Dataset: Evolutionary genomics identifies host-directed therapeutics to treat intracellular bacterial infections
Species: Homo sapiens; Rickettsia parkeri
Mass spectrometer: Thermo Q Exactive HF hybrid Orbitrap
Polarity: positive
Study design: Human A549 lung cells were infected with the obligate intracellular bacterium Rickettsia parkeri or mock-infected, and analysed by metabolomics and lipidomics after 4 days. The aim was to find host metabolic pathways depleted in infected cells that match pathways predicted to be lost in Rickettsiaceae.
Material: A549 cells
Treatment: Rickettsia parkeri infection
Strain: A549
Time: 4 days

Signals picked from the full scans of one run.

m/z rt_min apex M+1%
1425.0144 4.33 1.7e6 109
1394.0211 4.33 1.6e6 67
1482.1110 4.33 1.6e6 76
841.5789 4.33 1.1e6 -
759.4995 4.33 1.1e6 -
679.1910 4.33 9.4e5 -
750.5650 4.34 1.0e7 46
688.5266 4.34 3.5e6 47
1409.0278 4.34 1.4e6 -
779.6289 4.34 1.2e6 -
723.5418 4.35 1.0e7 41
1402.1164 4.35 6.3e6 91
1429.0754 4.35 2.6e6 75
737.5610 4.35 2.3e6 -
1480.0925 4.35 1.0e6 -
1455.0872 4.35 2.3e6 73
701.2124 4.35 1.6e6 -
802.5954 4.37 4.2e6 51
1482.0498 4.37 2.1e6 -
824.5802 4.37 1.4e6 -
686.5105 4.37 1.1e6 -
650.5118 4.38 4.5e6 48
808.5135 4.38 2.2e6 -
801.6484 4.38 1.4e6 -
1505.1012 4.38 8.8e5 -
719.5704 4.38 8.7e5 -
776.5190 4.38 2.0e6 -
812.5893 4.38 9.3e5 -
448.3913 4.38 8.4e5 -
1382.0212 4.39 4.8e6 85
926.5749 4.39 4.0e6 60
429.3727 4.39 2.7e6 -
809.5162 4.39 2.7e6 46
430.3774 4.39 1.3e6 -
826.5431 4.40 7.2e6 39
1508.0672 4.40 6.1e6 106
1405.0739 4.40 4.4e6 -
337.2735 4.40 3.5e6 -
1420.0367 4.40 2.6e6 72
738.5436 4.40 1.3e6 -
1432.0363 4.41 6.5e6 76
773.5308 4.41 4.2e6 52
817.5781 4.41 1.0e6 -
1458.0531 4.41 1.1e7 -
1477.0481 4.41 3.3e6 110
742.4794 4.41 1.3e6 -
1558.0855 4.41 1.0e6 -
814.5584 4.42 4.0e6 62
763.5764 4.42 2.9e6 -
791.6264 4.42 2.5e6 -
704.8191 4.42 1.5e6 -
636.4598 4.42 1.3e6 -
352.0036 4.42 1.1e6 -
830.6273 4.42 1.1e6 -
352.0147 4.42 9.6e5 -
854.5676 4.43 7.9e6 40
1563.0469 4.43 4.3e6 99
1406.0785 4.43 3.8e6 -
860.5361 4.43 3.5e6 -
806.6494 4.43 1.3e6 -
352.2542 4.43 1.3e6 -
1527.0579 4.43 1.1e6 -
352.2650 4.43 8.7e5 -
1539.0478 4.43 4.6e6 78
704.1686 4.43 3.9e6 47
431.3521 4.43 1.3e6 -
762.5730 4.44 7.1e6 -
704.8627 4.44 5.0e6 38
703.4455 4.44 3.1e6 -
834.5282 4.44 2.1e6 -
716.5553 4.44 1.1e6 -
599.5038 4.45 9.4e6 51
835.5334 4.45 8.3e6 53
859.5334 4.45 6.4e6 -
704.2026 4.45 3.0e6 -
1438.0104 4.45 2.6e6 -
734.5712 4.45 1.9e6 -
716.0154 4.45 1.6e6 -
735.5749 4.45 1.5e6 -
880.5833 4.45 9.6e5 -
1459.0564 4.46 1.0e7 -
676.5258 4.46 5.4e6 35
808.5707 4.46 2.3e6 -
594.4854 4.46 5.2e6 43
622.4799 4.46 2.2e6 -
793.5611 4.46 1.0e6 -
301.7905 4.47 9.8e6 -
715.5473 4.47 2.4e6 -
748.5554 4.47 2.2e6 -
1439.0133 4.47 2.2e6 -
727.5753 4.47 1.6e6 -
426.4303 4.48 6.9e6 32
1407.0795 4.48 1.9e6 -
1534.0834 4.48 2.0e6 -
768.5543 4.48 1.1e6 -
1431.0883 4.49 1.8e6 -
726.5417 4.49 1.7e6 -
885.5479 4.50 1.1e7 48
704.8631 4.50 4.9e6 -
730.8967 4.50 3.6e6 -
805.6444 4.50 2.6e6 -
764.5561 4.50 1.9e6 -
840.5741 4.51 1.0e7 43
784.5128 4.51 6.7e6 48
730.1740 4.51 2.9e6 -
1422.0502 4.51 2.0e6 -
705.1815 4.51 1.7e6 -
1527.0620 4.51 1.5e6 145
704.5807 4.51 7.8e6 -
1589.0635 4.51 5.0e6 86
1566.0654 4.51 2.2e6 -
1435.1627 4.51 1.8e6 -
387.2893 4.51 1.4e6 -
1484.0673 4.52 8.7e6 86
704.8505 4.52 3.3e6 -
730.8846 4.52 3.2e6 -
1438.0044 4.52 2.4e6 -
672.5398 4.52 2.2e6 -
1393.0762 4.53 5.9e6 68
1553.0767 4.53 1.3e6 -
834.5879 4.53 1.2e6 -
549.4879 4.54 5.2e6 -
1464.0187 4.54 4.0e6 -
738.5291 4.54 3.7e6 -
802.5947 4.54 1.9e6 -
412.4148 4.54 1.2e6 -
676.5270 4.54 7.9e6 38
816.5751 4.55 7.0e6 52
301.7979 4.55 5.2e6 -
1560.0989 4.55 1.9e6 127
762.5134 4.56 8.1e6 60
1465.0271 4.56 4.4e6 51
788.5916 4.56 4.4e6 -
550.4912 4.56 2.0e6 -
1419.0891 4.56 1.0e7 84
662.4755 4.56 9.4e6 35
721.5869 4.56 4.7e6 45
730.8802 4.56 4.3e6 -
817.6433 4.56 3.2e6 -
1529.0759 4.56 2.0e6 115
731.6603 4.57 4.4e6 48
731.1736 4.57 3.0e6 -
864.5615 4.57 2.3e6 -
736.0855 4.57 2.0e6 -
725.0534 4.57 1.7e6 -
365.2617 4.57 1.7e6 -
720.4949 4.57 1.4e6 -
810.5291 4.58 8.4e6 60
729.4015 4.58 4.9e6 42
831.6583 4.58 2.7e6 -
730.2246 4.58 1.9e6 -
365.0230 4.58 1.6e6 -
365.0110 4.58 1.5e6 -
731.8886 4.59 1.8e6 -
789.5956 4.59 1.7e6 -
365.2733 4.59 1.7e6 -
1490.0403 4.59 6.1e6 83
662.5117 4.59 3.9e6 -
1591.0782 4.59 2.4e6 84
752.5198 4.60 1.0e7 52
764.5435 4.60 8.5e6 48
1472.0669 4.60 1.9e6 -
1340.8969 4.61 3.6e6 117
1477.0466 4.61 2.4e6 113
1422.0533 4.62 6.8e6 90
531.4079 4.62 2.9e6 -
730.3990 4.62 2.3e6 -
663.5145 4.62 2.1e6 -
792.5550 4.62 1.9e6 -
712.4911 4.62 5.8e6 46
707.5318 4.62 4.9e6 -
856.5844 4.62 2.8e6 -
739.3759 4.62 2.2e6 -
1442.0240 4.62 2.1e6 -
1408.0384 4.62 2.0e6 87
824.5437 4.62 1.8e6 -
890.5753 4.63 5.2e6 48
1473.0707 4.63 1.8e6 -
348.2010 4.63 1.1e6 -
1560.0984 4.64 1.3e6 -
690.4979 4.64 4.6e6 -
1517.0621 4.64 2.6e6 -
547.4727 4.64 1.8e6 -
736.5842 4.65 8.5e6 47
719.5713 4.65 5.1e6 -
842.5902 4.65 4.2e6 -
715.5759 4.65 3.8e6 47
636.4966 4.65 2.0e6 -
1418.0210 4.66 5.7e6 76
1392.0105 4.66 2.0e6 -
736.0875 4.66 1.6e6 -
866.5894 4.67 4.0e6 56
1394.0583 4.67 3.9e6 84
832.6605 4.67 1.0e6 -
720.5748 4.67 2.9e6 -
313.2734 4.67 2.8e6 -
1479.0594 4.67 2.5e6 77
741.5247 4.67 2.2e6 -
1516.0563 4.67 2.2e6 -
1518.0638 4.67 2.0e6 -
